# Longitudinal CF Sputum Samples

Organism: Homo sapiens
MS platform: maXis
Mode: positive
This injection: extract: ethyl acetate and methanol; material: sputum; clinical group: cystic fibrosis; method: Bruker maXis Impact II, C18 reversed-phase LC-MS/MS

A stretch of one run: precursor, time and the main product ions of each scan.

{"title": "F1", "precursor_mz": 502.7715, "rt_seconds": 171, "peakList": {"118.0847": 143, "129.1045": 174, "173.0926": 155, "185.1312": 152, "189.1222": 281, "203.1036": 339, "215.1366": 230, "226.1318": 152, "227.1159": 168, "229.1598": 161, "240.1403": 262, "242.1491": 219, "243.1346": 396, "245.0796": 169, "255.1060": 149, "260.1581": 150, "313.1884": 165, "315.1299": 157, "317.1821": 213, "327.1777": 208, "369.1772": 480, "400.2097": 196, "401.1991": 146, "408.7167": 145, "412.7162": 157, "444.2306": 231, "500.2739": 999, "501.2713": 192}}

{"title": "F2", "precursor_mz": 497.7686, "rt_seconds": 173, "peakList": {"110.0695": 291, "129.1032": 999, "132.1001": 324, "136.0765": 270, "166.0876": 189, "189.1208": 292, "202.0793": 260, "215.1383": 257, "217.0809": 215, "229.1524": 315, "230.1130": 304, "240.1007": 276, "240.1330": 433, "243.1353": 277, "260.1974": 334, "279.1374": 210, "299.1799": 182, "306.1485": 171, "351.1712": 197, "353.1904": 190, "369.1711": 362, "399.2321": 326, "482.2584": 210, "488.7662": 243, "493.2804": 301, "494.2935": 231, "495.2280": 184, "497.7665": 628}}

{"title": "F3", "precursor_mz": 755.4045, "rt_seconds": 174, "peakList": {"129.0995": 130, "217.1143": 132, "230.1124": 999, "231.1109": 128, "269.1234": 135, "309.1132": 128, "326.1535": 180, "343.2015": 394, "344.1997": 163, "368.1974": 163, "385.2150": 264, "398.2335": 205, "413.2098": 293, "415.2722": 185, "425.1927": 133, "438.2387": 271, "481.2737": 201, "498.2993": 349, "499.3000": 178, "509.2737": 326, "515.2372": 191, "515.2857": 130, "526.2994": 616, "527.3005": 329, "623.3461": 199, "752.3925": 128, "753.3173": 137, "755.4013": 619}}

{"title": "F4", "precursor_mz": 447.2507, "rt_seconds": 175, "peakList": {"102.0557": 264, "110.0718": 268, "129.1033": 279, "136.0747": 216, "159.0780": 206, "173.1295": 260, "182.0811": 203, "187.1068": 197, "189.0895": 262, "197.1275": 327, "198.0875": 420, "201.1218": 421, "203.1028": 606, "213.0835": 202, "215.1369": 214, "216.0978": 198, "217.0793": 350, "219.1327": 311, "229.1236": 237, "231.0955": 243, "243.1345": 999, "245.0763": 582, "261.1423": 214, "272.1253": 219, "297.1546": 273, "300.1187": 207, "315.1679": 196, "447.2531": 647}}

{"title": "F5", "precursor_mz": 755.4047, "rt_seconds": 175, "peakList": {"200.1022": 131, "229.1564": 181, "230.0737": 159, "230.1147": 999, "230.1524": 154, "257.1219": 120, "297.1128": 127, "313.1902": 178, "314.1459": 320, "327.2009": 292, "342.1743": 113, "343.2013": 547, "368.1940": 132, "385.2180": 366, "386.2214": 212, "396.1815": 153, "398.2417": 277, "413.2155": 453, "438.2281": 266, "498.3012": 480, "499.3041": 150, "508.2840": 118, "509.2744": 152, "526.2968": 946, "527.2954": 380, "556.3179": 121, "752.3881": 125, "755.4066": 782}}

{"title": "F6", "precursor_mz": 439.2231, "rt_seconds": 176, "peakList": {"84.0790": 183, "110.0714": 348, "120.0815": 213, "129.1012": 316, "136.0772": 425, "141.1019": 360, "143.1189": 234, "155.0864": 177, "166.0852": 357, "169.0951": 510, "185.0922": 223, "195.0853": 191, "199.1073": 274, "215.1380": 999, "217.1301": 148, "221.1028": 155, "223.1531": 154, "240.1344": 284, "249.1554": 250, "267.1101": 452, "298.1389": 252, "354.1726": 390, "354.6729": 194, "356.1505": 240, "396.1547": 258, "404.7321": 150, "424.1458": 251, "426.2310": 231}}

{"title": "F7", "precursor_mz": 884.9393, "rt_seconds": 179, "peakList": {"147.0785": 170, "242.1488": 158, "244.1272": 999, "245.1313": 139, "331.1564": 722, "428.7695": 110, "435.6881": 106, "436.1924": 183, "436.7032": 153, "466.1873": 97, "468.2464": 128, "473.2472": 118, "475.2150": 116, "529.2617": 163, "554.2631": 121, "577.3113": 129, "590.3226": 107, "614.8120": 103, "629.2626": 97, "644.3522": 146, "718.7161": 116, "739.3667": 125, "823.8984": 102, "881.3660": 166, "881.4484": 134, "881.7037": 134, "883.4347": 232, "884.9280": 233}}

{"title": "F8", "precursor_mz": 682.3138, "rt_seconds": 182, "peakList": {"129.1010": 159, "215.1426": 202, "229.1185": 116, "229.1522": 125, "230.1118": 188, "244.1272": 188, "244.1616": 128, "279.1317": 111, "343.1968": 130, "354.1822": 121, "356.1567": 109, "388.1782": 122, "429.1985": 178, "437.2318": 187, "456.2132": 156, "470.2799": 112, "484.2715": 122, "541.2956": 107, "643.9557": 223, "644.2935": 183, "644.6156": 157, "644.9648": 155, "676.9637": 127, "679.2981": 151, "679.3537": 245, "680.3586": 376, "680.4132": 160, "682.3148": 999}}

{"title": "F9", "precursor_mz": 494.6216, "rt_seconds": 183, "peakList": {"84.0819": 213, "110.0723": 252, "129.1027": 653, "136.0765": 673, "166.0898": 244, "169.0964": 249, "173.0932": 222, "175.1205": 298, "187.1096": 298, "197.1276": 267, "201.1211": 528, "202.0820": 241, "215.1040": 404, "215.1390": 565, "229.1534": 235, "230.1144": 383, "230.1478": 286, "252.1081": 269, "263.1413": 198, "295.1666": 214, "385.2143": 245, "386.1740": 397, "399.2296": 227, "439.2618": 278, "456.2918": 999, "457.2964": 419, "471.2670": 203, "492.2956": 312}}

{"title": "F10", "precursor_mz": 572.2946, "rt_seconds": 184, "peakList": {"130.0491": 43, "136.0764": 80, "166.0861": 46, "185.1291": 37, "187.1069": 160, "197.1291": 44, "203.1035": 39, "211.1446": 34, "215.1381": 83, "216.1397": 39, "217.0860": 53, "217.1191": 54, "227.0624": 36, "229.1537": 999, "230.1136": 49, "230.1574": 56, "231.1044": 34, "244.0878": 38, "245.0763": 206, "298.1387": 41, "315.1688": 37, "326.1304": 35, "328.2278": 52, "344.1427": 67, "440.2122": 36, "442.2260": 42, "443.2300": 38, "494.9489": 41}}

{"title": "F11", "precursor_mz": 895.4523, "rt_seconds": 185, "peakList": {"129.1024": 74, "183.1516": 35, "186.1220": 44, "203.0999": 36, "229.1586": 36, "230.0765": 42, "243.1312": 35, "244.1281": 55, "283.1392": 33, "325.1845": 42, "359.1149": 35, "413.2390": 73, "419.2317": 43, "450.2127": 35, "465.2109": 50, "466.2118": 41, "498.2997": 35, "524.2753": 49, "529.2381": 35, "619.3390": 45, "632.2354": 33, "677.3637": 52, "693.3595": 270, "694.3569": 93, "831.9329": 36, "892.4297": 33, "893.4612": 77, "895.4525": 999}}

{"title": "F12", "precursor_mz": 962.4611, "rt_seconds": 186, "peakList": {"203.1003": 200, "331.1558": 48, "418.2024": 51, "490.2598": 32, "501.1807": 41, "557.3133": 35, "588.2368": 34, "602.2724": 34, "635.8276": 30, "716.8937": 33, "718.3715": 51, "770.0242": 28, "772.3419": 57, "773.3431": 34, "830.3911": 29, "838.8899": 33, "852.9210": 28, "861.4197": 84, "861.9125": 69, "883.4457": 29, "954.4469": 37, "954.9404": 37, "958.4849": 38, "959.4021": 42, "959.5020": 32, "960.4181": 36, "960.4816": 54, "962.4601": 999}}

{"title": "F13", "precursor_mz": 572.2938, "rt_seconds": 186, "peakList": {"129.1023": 59, "136.0792": 46, "166.0828": 33, "187.1058": 62, "203.1039": 49, "217.0847": 37, "225.1267": 37, "226.1163": 34, "227.1053": 56, "229.1537": 999, "230.1569": 106, "231.0953": 39, "243.1356": 67, "245.0752": 226, "274.1350": 48, "328.1555": 37, "328.2187": 50, "329.1481": 56, "344.1505": 52, "345.1489": 46, "356.1891": 34, "441.2039": 36, "442.2207": 44, "507.2618": 34, "555.2789": 41, "556.2958": 38, "569.3334": 61, "570.3522": 36}}

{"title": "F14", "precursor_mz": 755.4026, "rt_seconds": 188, "peakList": {"200.1014": 191, "213.0863": 143, "214.1181": 154, "229.1553": 91, "230.1122": 999, "285.1561": 196, "313.1854": 126, "325.1511": 181, "327.2000": 264, "343.1967": 537, "344.1948": 102, "368.1924": 92, "385.2213": 199, "396.1805": 101, "398.2395": 296, "399.2446": 109, "413.2127": 389, "427.2281": 122, "438.2363": 214, "455.2615": 89, "481.2799": 111, "498.3022": 397, "499.3004": 132, "509.2697": 142, "515.2479": 331, "526.2963": 928, "527.2999": 245, "755.4031": 723}}

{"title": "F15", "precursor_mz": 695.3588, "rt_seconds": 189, "peakList": {"155.0829": 65, "198.1232": 69, "215.1382": 172, "229.1559": 53, "244.0964": 86, "253.1178": 69, "265.1474": 55, "365.1776": 53, "373.2111": 105, "407.1898": 273, "417.1744": 53, "419.1713": 52, "453.2354": 126, "481.2157": 181, "482.2096": 105, "497.2283": 66, "511.2335": 53, "514.2646": 60, "515.2338": 94, "544.2952": 52, "573.8023": 52, "585.2930": 51, "588.2858": 82, "588.7960": 74, "692.3455": 168, "693.3496": 142, "693.3950": 102, "695.3557": 999}}

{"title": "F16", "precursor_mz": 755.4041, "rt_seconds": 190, "peakList": {"129.0997": 163, "213.0854": 185, "230.0756": 152, "230.1139": 999, "231.1179": 144, "313.1838": 155, "325.1519": 263, "327.2015": 203, "342.1735": 144, "343.1965": 621, "344.2018": 163, "368.1919": 163, "385.2211": 218, "396.1910": 189, "398.1629": 185, "398.2402": 297, "413.2137": 287, "415.2627": 153, "438.2333": 187, "498.3058": 559, "499.3043": 182, "509.2670": 293, "515.2456": 543, "526.2963": 668, "527.3037": 318, "556.3120": 265, "640.2913": 162, "755.4007": 854}}

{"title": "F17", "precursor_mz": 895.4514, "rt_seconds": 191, "peakList": {"132.0999": 26, "203.1042": 88, "230.1104": 46, "244.1295": 31, "263.1524": 39, "369.1701": 29, "399.2268": 26, "413.2401": 48, "452.2079": 28, "453.2813": 26, "483.2241": 81, "498.2972": 29, "529.3373": 38, "563.2454": 27, "597.3667": 25, "654.3026": 32, "665.3784": 65, "676.3354": 47, "677.3498": 30, "678.3336": 32, "693.3572": 269, "694.3733": 67, "695.3616": 30, "748.4150": 26, "803.3863": 27, "892.4161": 55, "892.4762": 43, "895.4525": 999}}

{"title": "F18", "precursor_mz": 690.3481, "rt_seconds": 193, "peakList": {"157.1322": 104, "185.0892": 144, "185.1263": 199, "189.0866": 87, "195.1113": 87, "199.1061": 78, "201.1238": 91, "215.1377": 107, "217.0805": 76, "229.1163": 87, "229.1513": 103, "230.1152": 80, "233.0960": 119, "251.1048": 190, "256.1265": 108, "268.1288": 249, "286.1393": 156, "358.1713": 62, "387.2196": 163, "399.1678": 70, "417.1762": 67, "435.1887": 999, "436.1910": 203, "437.1911": 165, "506.2282": 223, "507.2264": 76, "688.3844": 150, "690.3489": 299}}

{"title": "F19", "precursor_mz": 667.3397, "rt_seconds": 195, "peakList": {"110.0711": 53, "129.1000": 153, "136.0750": 69, "143.1210": 42, "157.1314": 45, "201.1222": 85, "202.1171": 42, "213.0879": 110, "215.1389": 92, "226.1154": 41, "229.1541": 121, "230.1130": 999, "231.1169": 107, "259.1073": 45, "263.1357": 50, "279.0901": 73, "279.1325": 49, "297.1540": 449, "298.1563": 53, "301.1470": 54, "325.1490": 273, "326.1503": 70, "343.1928": 70, "401.1792": 35, "438.2324": 74, "448.1824": 38, "664.3658": 36, "665.3636": 57}}

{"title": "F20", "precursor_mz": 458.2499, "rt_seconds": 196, "peakList": {"110.0716": 182, "120.0801": 386, "129.1013": 286, "132.1006": 246, "136.0752": 285, "166.0861": 296, "183.1124": 186, "185.1651": 292, "187.1081": 196, "187.1435": 215, "197.1282": 191, "199.1033": 188, "201.1229": 993, "209.0572": 178, "215.1369": 999, "216.0960": 275, "217.0803": 203, "226.1523": 206, "227.1039": 177, "228.1327": 259, "229.1182": 642, "229.1540": 580, "230.1562": 202, "231.1710": 205, "245.1825": 212, "280.1309": 258, "328.1926": 180, "393.2137": 169}}

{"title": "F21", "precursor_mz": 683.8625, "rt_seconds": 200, "peakList": {"86.0983": 37, "213.0872": 43, "215.1370": 92, "229.1542": 184, "230.1147": 51, "244.0916": 75, "277.1179": 34, "286.1736": 69, "327.1270": 38, "435.2517": 33, "440.2073": 41, "456.1791": 46, "470.2959": 86, "483.2237": 82, "484.2185": 38, "577.3115": 41, "618.3113": 62, "674.3713": 103, "674.8526": 35, "675.3577": 48, "676.3285": 63, "680.3448": 46, "680.3732": 43, "681.3400": 77, "681.4130": 41, "682.3087": 82, "682.3623": 102, "683.8622": 999}}

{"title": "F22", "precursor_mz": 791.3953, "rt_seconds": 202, "peakList": {"104.0525": 33, "173.0910": 78, "185.0908": 67, "215.1376": 71, "229.1527": 48, "230.1129": 98, "233.0927": 50, "245.0776": 50, "251.1036": 121, "268.1244": 54, "270.1918": 35, "286.1412": 62, "286.1768": 247, "287.1739": 46, "338.1366": 40, "357.2124": 121, "358.2172": 39, "417.1756": 54, "435.1884": 999, "436.1894": 175, "436.2533": 39, "437.1924": 51, "443.1581": 34, "480.2028": 44, "501.1820": 36, "506.2304": 116, "642.3300": 34, "791.3932": 286}}

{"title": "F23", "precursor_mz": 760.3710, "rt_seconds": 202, "peakList": {"167.0801": 108, "201.1216": 178, "213.0879": 169, "215.1118": 126, "215.1396": 153, "229.1189": 314, "229.1533": 157, "230.1123": 118, "247.1277": 165, "330.1674": 110, "339.2016": 134, "346.1265": 127, "357.1818": 132, "405.1740": 171, "415.2520": 364, "416.2533": 119, "454.2267": 190, "497.2374": 131, "515.2477": 114, "568.3129": 249, "612.2569": 165, "629.2755": 245, "717.3560": 288, "718.3636": 130, "743.3544": 174, "744.3516": 147, "758.4026": 142, "760.3700": 999}}

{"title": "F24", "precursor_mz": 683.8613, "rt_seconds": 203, "peakList": {"215.1378": 97, "229.1163": 99, "229.1539": 515, "230.1105": 97, "230.1534": 69, "244.0906": 74, "286.1735": 120, "343.1980": 81, "345.1419": 89, "358.1547": 78, "440.2149": 172, "454.2586": 82, "458.2253": 101, "467.2630": 150, "470.2993": 404, "471.2941": 137, "472.2389": 68, "543.2798": 82, "566.3237": 75, "567.3346": 78, "674.3776": 110, "675.3641": 76, "681.3083": 72, "681.3450": 68, "681.4009": 76, "682.2869": 75, "682.3237": 84, "683.8619": 999}}

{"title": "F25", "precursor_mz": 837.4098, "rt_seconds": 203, "peakList": {"215.1357": 86, "229.1528": 230, "279.1316": 80, "301.1138": 107, "323.1681": 149, "357.1689": 70, "386.1995": 104, "397.2072": 75, "441.1719": 181, "452.2109": 125, "459.1980": 69, "497.2394": 83, "498.2142": 77, "515.2440": 272, "573.2852": 134, "606.2503": 107, "614.3577": 122, "623.2743": 160, "629.3156": 137, "631.3281": 72, "638.2747": 71, "672.3316": 136, "794.3997": 193, "795.4115": 104, "820.3814": 209, "821.3887": 99, "835.4368": 75, "837.4088": 999}}

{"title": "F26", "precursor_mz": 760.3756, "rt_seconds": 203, "peakList": {"120.0797": 245, "129.1010": 205, "173.1261": 204, "201.1212": 412, "215.1126": 275, "215.1389": 282, "229.1187": 360, "229.1539": 418, "247.1261": 225, "286.1477": 235, "300.1539": 386, "357.1749": 269, "384.1517": 347, "401.1719": 197, "404.2091": 186, "471.2586": 229, "497.2325": 441, "514.2579": 194, "515.2503": 417, "575.2477": 246, "594.2607": 197, "629.2888": 217, "630.2703": 293, "717.3646": 337, "743.3549": 296, "744.3601": 214, "758.4099": 205, "760.3669": 999}}

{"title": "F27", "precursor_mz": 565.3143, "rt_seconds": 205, "peakList": {"86.0973": 44, "120.0821": 61, "159.0907": 58, "187.1060": 46, "201.1240": 110, "203.1032": 67, "205.0937": 43, "215.1390": 73, "217.0805": 46, "229.1547": 192, "235.1083": 60, "243.1336": 113, "244.1309": 41, "272.1685": 49, "277.1190": 128, "278.1567": 43, "286.1337": 43, "300.1165": 42, "314.1717": 54, "385.2146": 48, "417.1795": 52, "435.1745": 42, "440.7325": 52, "449.2533": 54, "556.8074": 47, "562.3187": 60, "563.3253": 232, "565.3190": 999}}

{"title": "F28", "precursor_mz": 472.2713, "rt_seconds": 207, "peakList": {"86.0972": 373, "120.0813": 553, "129.1017": 344, "136.0776": 401, "143.1173": 214, "147.1140": 214, "157.1320": 330, "171.1131": 151, "183.1134": 133, "183.1486": 153, "185.1256": 231, "200.1384": 185, "201.1215": 384, "215.1397": 999, "216.1416": 174, "228.1330": 252, "229.1184": 324, "229.1544": 952, "230.0742": 144, "230.1101": 155, "231.1003": 132, "231.1665": 152, "243.1346": 264, "245.1859": 150, "272.1585": 176, "343.1639": 123, "456.3150": 123, "470.2935": 320}}

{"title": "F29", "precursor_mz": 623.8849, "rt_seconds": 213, "peakList": {"120.0786": 417, "156.0758": 401, "187.1094": 240, "200.1008": 230, "201.1221": 264, "229.1550": 457, "232.1304": 492, "233.1630": 630, "244.0923": 348, "247.0722": 224, "261.1571": 975, "263.1366": 305, "312.1535": 315, "343.1593": 724, "344.1478": 215, "346.1407": 751, "358.1624": 422, "361.1709": 236, "390.2014": 333, "504.2430": 405, "505.2372": 525, "604.3004": 360, "621.3247": 747, "621.7984": 274, "621.8497": 253, "622.0320": 372, "622.3211": 430, "623.8821": 999}}

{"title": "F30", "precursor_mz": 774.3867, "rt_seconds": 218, "peakList": {"157.0976": 158, "167.0802": 123, "215.1425": 261, "227.1013": 221, "229.1548": 426, "254.1142": 144, "263.1322": 128, "272.1216": 175, "273.0735": 151, "280.1688": 196, "284.1279": 138, "325.1869": 127, "346.1204": 220, "385.2003": 136, "429.2689": 999, "430.2811": 201, "494.1864": 143, "512.2000": 165, "530.2091": 179, "542.3229": 146, "546.2563": 224, "607.2645": 212, "615.3035": 130, "625.2734": 177, "643.2928": 247, "772.3745": 144, "772.4269": 149, "774.3872": 362}}

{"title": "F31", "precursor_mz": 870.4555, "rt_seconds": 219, "peakList": {"215.1389": 50, "229.1187": 45, "229.1509": 41, "243.1415": 47, "270.1059": 70, "285.1555": 51, "287.1343": 81, "380.1530": 59, "398.1656": 316, "399.1653": 93, "414.2339": 49, "469.2460": 44, "480.2186": 42, "497.2318": 138, "610.3224": 66, "611.3126": 58, "622.2792": 113, "623.2802": 51, "628.3277": 999, "629.3342": 293, "630.3389": 40, "640.2935": 195, "641.2928": 52, "721.3477": 124, "722.3361": 42, "739.3594": 341, "740.3619": 138, "870.4555": 720}}

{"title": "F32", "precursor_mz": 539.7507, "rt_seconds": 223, "peakList": {"86.0980": 110, "110.0714": 142, "120.0803": 295, "129.1017": 230, "136.0750": 292, "159.0900": 162, "166.0875": 143, "182.0808": 101, "183.1475": 249, "188.0704": 999, "189.0734": 200, "201.1237": 170, "205.0971": 526, "211.1438": 157, "215.1370": 282, "229.1557": 99, "235.1172": 243, "243.1353": 343, "249.1224": 106, "263.1423": 141, "277.1173": 126, "295.1649": 323, "298.1380": 207, "345.1679": 232, "363.1796": 104, "381.1631": 129, "483.2207": 115, "492.2201": 96}}

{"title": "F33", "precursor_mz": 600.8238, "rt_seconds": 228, "peakList": {"120.0826": 271, "166.0872": 160, "183.1485": 217, "197.1326": 171, "201.1328": 160, "215.1383": 437, "228.1306": 183, "229.1160": 314, "229.1517": 999, "230.1133": 245, "242.1500": 317, "245.1842": 170, "286.1749": 507, "297.1885": 179, "325.1894": 186, "326.1805": 161, "333.6786": 483, "357.1777": 194, "358.1610": 415, "382.2139": 271, "444.2505": 258, "472.2528": 511, "508.7710": 329, "509.2646": 339, "535.2836": 192, "569.3034": 314, "597.3973": 247, "598.3929": 370}}

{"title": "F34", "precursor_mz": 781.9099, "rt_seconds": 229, "peakList": {"132.1059": 114, "187.1071": 147, "201.1194": 97, "203.1366": 121, "215.1382": 102, "226.1190": 167, "242.1486": 125, "279.1314": 280, "293.1263": 95, "332.1816": 108, "341.1791": 200, "343.1973": 96, "398.2519": 258, "399.2737": 104, "415.2244": 118, "495.2387": 104, "504.2411": 164, "616.3156": 140, "680.8475": 211, "681.3373": 132, "716.3742": 311, "716.8687": 140, "778.4149": 249, "779.3825": 398, "779.4418": 215, "779.8945": 999, "780.3991": 925, "781.9101": 860}}

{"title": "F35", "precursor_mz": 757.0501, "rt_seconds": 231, "peakList": {"185.1652": 183, "187.1073": 999, "188.1114": 78, "201.0934": 48, "213.1590": 203, "215.1385": 169, "229.1522": 111, "244.1271": 76, "288.1557": 215, "300.1939": 50, "401.2358": 49, "488.2332": 55, "500.3039": 69, "528.2556": 56, "558.2946": 62, "614.8420": 78, "615.8303": 47, "665.3664": 196, "665.8762": 74, "666.3660": 45, "724.3752": 53, "750.7160": 59, "754.3548": 68, "754.4219": 55, "754.9039": 50, "755.3563": 89, "755.4199": 90, "757.0495": 342}}

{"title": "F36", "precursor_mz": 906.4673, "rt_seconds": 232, "peakList": {"215.1372": 25, "229.1510": 10, "288.2009": 9, "343.1586": 20, "344.1586": 15, "402.2175": 14, "449.2351": 9, "471.2560": 12, "490.2346": 14, "585.3177": 8, "602.3262": 17, "614.3021": 8, "619.2662": 9, "620.2981": 10, "677.4012": 36, "678.4014": 11, "703.3666": 16, "704.3764": 14, "746.4026": 8, "776.3661": 12, "793.3765": 21, "864.4505": 10, "889.4354": 18, "890.4579": 16, "902.5118": 56, "903.5056": 72, "904.5012": 34, "906.4658": 999}}

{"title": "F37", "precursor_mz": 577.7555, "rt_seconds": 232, "peakList": {"104.0523": 795, "120.0685": 762, "120.0775": 999, "129.1003": 603, "132.1013": 411, "157.1351": 637, "159.0941": 505, "166.0843": 741, "173.0891": 307, "185.1275": 791, "188.0679": 459, "191.1015": 645, "201.1205": 406, "205.0953": 619, "212.1043": 297, "215.1377": 313, "228.1306": 330, "229.1189": 419, "229.1561": 633, "231.1718": 350, "240.0954": 613, "258.1057": 316, "300.1515": 525, "336.1377": 760, "502.7704": 331, "503.2802": 718, "568.7479": 390, "575.2966": 337}}

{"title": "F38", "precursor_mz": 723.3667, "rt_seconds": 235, "peakList": {"120.0828": 178, "132.1046": 256, "185.1654": 999, "201.1251": 222, "213.1587": 794, "215.1394": 404, "229.1160": 448, "229.1548": 541, "233.1475": 190, "247.1431": 211, "263.1396": 195, "300.1935": 319, "496.2747": 257, "607.8161": 422, "608.3263": 332, "643.2538": 207, "672.4395": 426, "673.4296": 190, "691.3469": 244, "692.3408": 183, "717.0336": 195, "717.3607": 452, "717.6933": 190, "720.3743": 360, "721.3291": 359, "721.3962": 430, "721.6857": 230, "723.3636": 890}}

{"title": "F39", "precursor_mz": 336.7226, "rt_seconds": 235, "peakList": {"86.0978": 202, "110.0711": 91, "120.0831": 93, "130.0705": 112, "132.0959": 211, "138.0665": 94, "146.0601": 120, "160.0910": 115, "169.1056": 352, "171.0765": 102, "171.1107": 119, "179.1199": 99, "187.1477": 119, "188.0681": 263, "197.1002": 128, "199.1791": 91, "214.1280": 275, "225.1514": 90, "231.1531": 127, "233.1492": 116, "240.1037": 99, "258.1052": 153, "282.1889": 213, "283.2043": 93, "299.2185": 999, "300.2234": 168, "326.2318": 273, "327.2112": 466}}

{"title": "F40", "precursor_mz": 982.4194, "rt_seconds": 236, "peakList": {"229.1560": 66, "258.1106": 106, "300.1553": 81, "392.1439": 58, "407.1616": 225, "408.1619": 40, "520.2077": 55, "536.1954": 55, "542.2948": 109, "558.2516": 46, "576.2658": 98, "649.2424": 43, "704.3229": 174, "705.3212": 78, "816.3493": 67, "833.3651": 310, "834.3702": 150, "860.8806": 98, "861.1425": 237, "861.3849": 398, "861.6332": 263, "861.8810": 180, "862.1319": 125, "862.3963": 65, "965.4102": 52, "979.5290": 46, "980.4906": 46, "982.4181": 999}}

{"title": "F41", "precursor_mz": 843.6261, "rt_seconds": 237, "peakList": {"217.0804": 14, "229.1545": 56, "245.0775": 15, "267.1335": 107, "346.1223": 19, "364.1889": 19, "388.0959": 20, "491.1748": 40, "501.1832": 34, "509.1822": 35, "572.2194": 63, "573.2372": 26, "590.2443": 15, "608.2580": 107, "609.2534": 19, "643.2525": 53, "712.3311": 22, "712.8207": 19, "762.8400": 49, "763.3506": 37, "763.8543": 15, "774.3467": 15, "836.3773": 25, "836.8777": 20, "839.3868": 23, "840.3893": 20, "841.4281": 28, "843.6240": 999}}

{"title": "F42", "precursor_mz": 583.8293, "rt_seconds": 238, "peakList": {"159.0881": 208, "183.0757": 339, "189.1237": 495, "200.1032": 378, "212.1037": 340, "215.1384": 371, "228.1343": 339, "229.1547": 999, "230.1601": 209, "242.1484": 213, "247.1461": 233, "296.1494": 224, "300.1536": 274, "317.1787": 400, "324.1426": 442, "325.1820": 412, "327.2043": 260, "342.2152": 259, "413.2155": 342, "438.2678": 217, "453.2459": 796, "454.2482": 213, "481.2708": 204, "509.2698": 261, "526.2959": 780, "581.3294": 447, "581.6676": 306, "581.9987": 359}}

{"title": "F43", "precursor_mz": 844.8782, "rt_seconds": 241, "peakList": {"229.1548": 20, "473.2347": 31, "843.1259": 466, "843.3763": 999, "844.8771": 135}}

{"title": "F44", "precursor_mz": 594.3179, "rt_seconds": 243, "peakList": {"86.0973": 97, "120.0787": 88, "129.1012": 183, "130.0867": 74, "136.0752": 173, "147.1134": 118, "159.0893": 89, "166.0854": 75, "187.1080": 64, "215.1414": 148, "226.1198": 62, "229.1542": 127, "233.1617": 128, "263.1394": 105, "278.1529": 130, "279.1577": 71, "300.1509": 70, "316.1450": 102, "318.1808": 69, "367.2386": 78, "385.2158": 70, "460.2484": 67, "545.3375": 79, "554.2966": 71, "591.0018": 165, "591.3289": 286, "591.6671": 89, "594.3181": 999}}

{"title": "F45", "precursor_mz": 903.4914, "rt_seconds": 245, "peakList": {"212.1323": 166, "255.1457": 391, "302.1682": 185, "343.1554": 127, "402.2121": 819, "403.2182": 217, "449.2400": 330, "450.2431": 151, "455.2606": 237, "528.2932": 184, "565.2852": 136, "574.3336": 137, "577.2583": 129, "584.3207": 170, "585.3027": 278, "602.3268": 896, "603.3320": 299, "604.3380": 186, "628.3314": 132, "686.3555": 276, "703.3741": 920, "704.3799": 549, "860.5068": 123, "886.4742": 217, "900.4144": 145, "900.4844": 130, "901.5269": 123, "903.4930": 999}}

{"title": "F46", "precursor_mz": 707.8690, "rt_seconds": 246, "peakList": {"86.0964": 163, "185.0898": 241, "231.1714": 328, "284.1934": 265, "293.1122": 137, "295.1644": 274, "314.1499": 130, "413.2387": 527, "415.2537": 999, "416.2552": 170, "430.1543": 166, "500.7426": 281, "537.2893": 157, "562.3262": 311, "563.3242": 213, "576.2993": 374, "577.3059": 157, "583.7819": 552, "584.2766": 313, "584.7820": 187, "592.7868": 444, "635.3318": 210, "640.3248": 479, "640.8263": 419, "641.3257": 199, "649.3279": 237, "650.3306": 154, "707.8635": 621}}

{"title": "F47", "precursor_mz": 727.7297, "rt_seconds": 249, "peakList": {"187.1441": 999, "215.1381": 696, "216.1399": 85, "229.1527": 145, "237.1311": 89, "242.1516": 107, "263.1370": 110, "299.1650": 98, "301.1494": 93, "302.1492": 111, "316.1562": 144, "330.1652": 249, "362.2068": 225, "370.2078": 162, "377.1434": 113, "387.1659": 93, "472.2575": 107, "489.2817": 227, "490.2574": 103, "500.2563": 125, "516.3076": 91, "517.2762": 904, "562.3235": 94, "597.3259": 97, "721.7283": 88, "724.4345": 84, "725.3807": 187, "727.7351": 486}}

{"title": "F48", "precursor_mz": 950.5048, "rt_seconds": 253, "peakList": {"116.0698": 114, "240.1662": 155, "319.1440": 120, "415.2315": 149, "458.2426": 173, "557.3017": 121, "571.2966": 119, "585.3024": 126, "614.3229": 275, "632.3432": 165, "729.3892": 999, "730.3940": 614, "731.3974": 134, "732.3718": 155, "761.3961": 128, "876.4739": 303, "877.4540": 229, "890.9816": 125, "891.4686": 136, "891.9785": 116, "921.9854": 129, "946.5046": 282, "946.7791": 120, "947.5035": 283, "947.5295": 267, "948.4621": 165, "948.5437": 135, "950.5161": 337}}

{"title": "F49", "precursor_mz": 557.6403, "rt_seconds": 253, "peakList": {"86.0961": 340, "120.0794": 271, "129.1017": 654, "136.0763": 171, "159.0945": 232, "170.0591": 156, "187.0858": 162, "201.1225": 307, "202.0837": 152, "203.1346": 171, "213.1589": 251, "215.1382": 357, "228.1778": 155, "229.1533": 443, "233.1479": 999, "234.1501": 202, "263.1349": 186, "276.1348": 411, "299.2075": 191, "300.1673": 181, "301.1601": 303, "314.1720": 181, "318.1831": 464, "328.2244": 236, "384.2321": 188, "514.6276": 221, "539.2837": 200, "547.7869": 167}}

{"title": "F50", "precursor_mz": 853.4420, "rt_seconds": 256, "peakList": {"187.1437": 318, "215.1368": 383, "216.1022": 191, "245.1889": 164, "263.1394": 218, "315.1701": 211, "330.1652": 290, "389.2115": 159, "480.2164": 137, "612.2969": 172, "616.2581": 229, "725.3868": 251, "735.3646": 182, "807.9953": 199, "816.4612": 184, "837.4011": 160, "849.4475": 170, "849.9515": 350, "850.4714": 276, "850.7988": 365, "850.9678": 303, "851.1191": 683, "851.4008": 382, "851.4606": 393, "851.7021": 137, "851.7927": 363, "851.8870": 184, "853.4492": 999}}

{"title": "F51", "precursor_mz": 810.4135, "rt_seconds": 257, "peakList": {"104.0550": 135, "187.0839": 80, "205.1005": 86, "229.1522": 102, "231.1698": 83, "245.1887": 111, "263.1443": 98, "314.1416": 84, "360.1521": 83, "415.2543": 705, "416.2540": 121, "448.1723": 85, "520.2482": 82, "558.9518": 96, "562.3199": 201, "616.2372": 107, "619.3112": 86, "651.3072": 98, "685.8296": 81, "742.3815": 212, "742.8801": 96, "751.8773": 195, "806.4154": 81, "807.3970": 90, "807.4851": 163, "807.8162": 90, "808.4096": 93, "810.4150": 999}}
